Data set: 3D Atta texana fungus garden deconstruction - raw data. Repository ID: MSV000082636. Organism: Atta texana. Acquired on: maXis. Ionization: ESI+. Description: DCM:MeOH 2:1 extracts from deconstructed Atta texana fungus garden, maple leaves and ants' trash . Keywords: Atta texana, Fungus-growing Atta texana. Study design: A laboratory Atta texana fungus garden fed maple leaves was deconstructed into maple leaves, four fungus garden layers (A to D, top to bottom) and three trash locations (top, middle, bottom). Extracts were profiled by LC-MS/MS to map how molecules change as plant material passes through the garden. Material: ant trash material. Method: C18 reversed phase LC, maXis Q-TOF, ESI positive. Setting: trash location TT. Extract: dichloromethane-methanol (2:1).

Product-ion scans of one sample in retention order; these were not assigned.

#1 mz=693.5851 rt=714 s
109.097   5
151.116   5
185.129   5
191.069   5
200.150   5
215.190   6
247.169   4
279.153   4
299.062   5
311.305   5
378.334   4
437.213   5
437.342   100
438.345   38
439.348   14
575.502   5
577.512   5
690.565   6

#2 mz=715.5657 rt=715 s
140.074   2
167.068   2
293.208   2
433.302   3
459.259   3
459.324   100
460.330   25
461.340   3
647.505   4
713.543   3
715.564   88

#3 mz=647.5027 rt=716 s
148.123   5
388.230   4
420.378   4
433.305   100
434.309   27
586.018   4
621.694   7
645.472   8
647.500   25

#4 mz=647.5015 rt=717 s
118.960   5
137.067   4
147.073   3
163.154   4
212.153   6
219.132   3
234.222   4
258.130   4
323.059   4
417.252   4
433.308   100
434.308   28
435.304   7
501.376   3
589.054   4
647.509   37

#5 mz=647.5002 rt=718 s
117.956   2
145.099   6
151.110   3
173.092   2
393.317   2
433.309   100
434.309   20
435.309   4
647.500   17

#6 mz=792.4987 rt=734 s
120.965   4
184.074   37
185.082   3
198.972   9
216.922   2
226.949   8
277.250   4
283.018   7
320.256   3
510.482   3
521.418   3
532.469   88
533.471   31
534.477   5
563.512   3
565.300   4
612.433   2
630.446   100
631.449   49
632.445   6
648.493   3
790.534   4

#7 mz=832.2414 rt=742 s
167.055   17
184.072   41
195.003   13
221.084   7
225.042   27
239.096   57
240.097   13
241.101   10
281.053   10
285.011   19
299.061   52
300.067   14
301.062   9
355.073   100
356.070   21
357.069   20
359.026   24
360.033   8
373.078   9
415.039   20
416.039   7
429.090   11

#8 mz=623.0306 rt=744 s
125.991   4
289.943   8
329.960   5
331.955   12
333.954   5
351.961   11
352.942   4
353.957   7
373.963   5
393.970   25
395.965   5
413.978   15
415.971   16
455.988   18
457.987   7
475.994   22
477.986   34
540.005   98
541.010   14
558.016   33
559.024   5
623.033   100

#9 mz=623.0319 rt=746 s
125.993   6
204.975   5
269.936   5
289.944   9
329.961   5
331.953   11
349.962   4
351.959   9
353.960   5
373.964   5
393.971   23
413.974   16
415.974   11
455.986   23
457.982   6
475.995   25
477.989   45
478.990   5
540.004   95
541.007   10
558.016   38
623.030   100

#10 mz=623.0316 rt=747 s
247.933   4
269.935   6
287.947   5
289.945   8
331.953   10
351.963   5
353.956   4
373.966   4
393.972   19
395.967   5
413.978   14
415.973   13
455.989   17
457.987   7
475.995   22
477.989   43
478.992   6
540.006   96
541.008   12
558.017   31
559.024   4
623.033   100

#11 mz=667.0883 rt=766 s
393.970   2
477.989   2
540.008   14
558.024   5
622.029   100
623.032   13

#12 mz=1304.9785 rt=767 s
192.999   6
266.913   13
286.889   7
290.923   6
344.877   7
622.035   24
683.960   18
701.965   100
702.982   7
703.961   19
704.971   5
705.999   5
711.952   14
724.971   7
726.974   6
885.199   6
969.591   5
1000.158   6
1004.260   7
1139.882   10
1175.962   9
1304.987   22

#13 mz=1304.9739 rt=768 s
319.930   6
324.903   7
407.089   6
622.031   18
623.021   5
683.948   16
685.941   9
701.960   100
702.964   20
703.964   44
704.956   7
711.956   9
713.942   7
723.985   6
905.148   5
1067.061   9
1088.503   5
1101.488   7
1256.551   8
1304.980   30

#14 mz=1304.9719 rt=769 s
622.036   15
623.044   9
648.150   5
683.976   18
685.937   9
701.961   100
702.987   20
703.957   56
704.944   9
711.940   11
713.964   7
724.979   16
726.989   10
727.982   5
749.542   6
867.630   8
879.165   6
1074.438   7
1180.120   6
1304.981   34

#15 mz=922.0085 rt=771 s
217.875   6
301.132   8
359.022   6
422.796   8
562.893   6
590.303   6
602.021   9
609.883   10
622.033   17
691.087   7
693.980   7
705.983   6
708.838   6
721.691   7
724.283   7
729.724   8
739.959   9
742.886   10
753.708   6
791.846   9
902.926   7
922.008   100

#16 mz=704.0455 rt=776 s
203.986   4
209.900   6
224.063   4
240.906   6
305.007   5
356.053   5
448.108   5
602.006   5
602.046   4
622.026   11
643.104   4
644.003   100
645.018   11
659.978   6

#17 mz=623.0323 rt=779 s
269.938   5
274.931   4
287.950   4
289.943   7
290.927   4
291.938   5
331.953   12
351.958   8
353.956   6
393.970   24
395.967   4
413.976   17
415.972   17
455.987   21
457.980   7
475.994   25
477.989   44
478.985   5
540.006   100
541.007   12
558.016   37
623.032   91

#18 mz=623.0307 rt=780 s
287.948   5
289.945   5
290.928   5
291.936   5
329.958   6
331.954   14
333.950   4
351.960   9
353.954   6
373.961   4
393.970   24
413.978   14
415.973   16
455.987   19
457.983   8
475.994   21
477.989   40
478.986   4
540.005   100
541.007   12
558.015   33
623.032   83

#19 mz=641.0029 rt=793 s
217.069   18
234.991   15
330.903   15
357.069   15
357.094   16
440.838   16
469.798   18
602.027   100
622.017   31

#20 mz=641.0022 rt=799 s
354.093   20
362.952   28
376.975   21
445.897   23
602.014   100
622.007   37

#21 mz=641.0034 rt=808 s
394.910   26
426.160   26
483.139   33
542.881   28
581.878   32
602.014   100
622.016   28

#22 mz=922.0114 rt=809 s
267.112   6
279.086   5
301.067   6
301.213   6
315.164   5
402.896   8
453.969   5
606.019   11
622.006   6
625.485   5
644.007   6
677.978   7
922.013   100

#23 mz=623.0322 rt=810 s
125.992   4
248.979   4
289.943   7
290.926   5
309.952   4
331.954   12
351.960   9
353.956   5
393.971   22
395.965   5
413.977   14
415.972   15
455.987   22
457.984   7
475.992   23
477.989   36
478.989   4
540.006   100
541.011   11
558.016   34
559.021   5
623.032   91

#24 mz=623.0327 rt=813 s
204.972   4
287.945   5
289.945   8
290.927   4
331.953   13
333.952   4
349.964   4
351.958   11
353.955   4
373.964   7
393.970   22
413.975   15
415.971   13
455.986   21
457.983   8
475.992   25
477.988   39
478.993   5
540.006   100
541.009   11
558.014   35
623.032   88

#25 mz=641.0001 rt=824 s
283.883   18
299.006   17
459.982   22
562.012   20
602.009   100
617.968   22

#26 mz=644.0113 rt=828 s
176.919   7
224.957   5
342.932   6
413.982   5
517.997   8
562.015   13
593.675   5
602.020   26
603.032   6
641.024   15
644.009   100

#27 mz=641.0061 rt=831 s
176.974   17
228.081   16
228.860   17
440.155   15
469.078   17
477.896   15
477.995   16
602.028   100
603.031   21
622.060   16

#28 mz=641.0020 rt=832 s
234.063   35
263.861   30
315.104   31
342.111   31
399.051   31
456.001   35
500.992   36
520.958   29
544.788   29
585.198   30
602.023   100
603.014   38
631.001   31

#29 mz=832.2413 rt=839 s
167.055   71
211.136   9
225.044   42
239.096   85
240.094   31
281.051   11
285.010   28
299.059   100
300.065   19
301.063   20
303.020   14
313.119   11
355.069   98
356.072   39
357.063   29
359.026   20
360.020   14
361.039   13
373.078   28
415.027   16
416.030   13
429.088   11
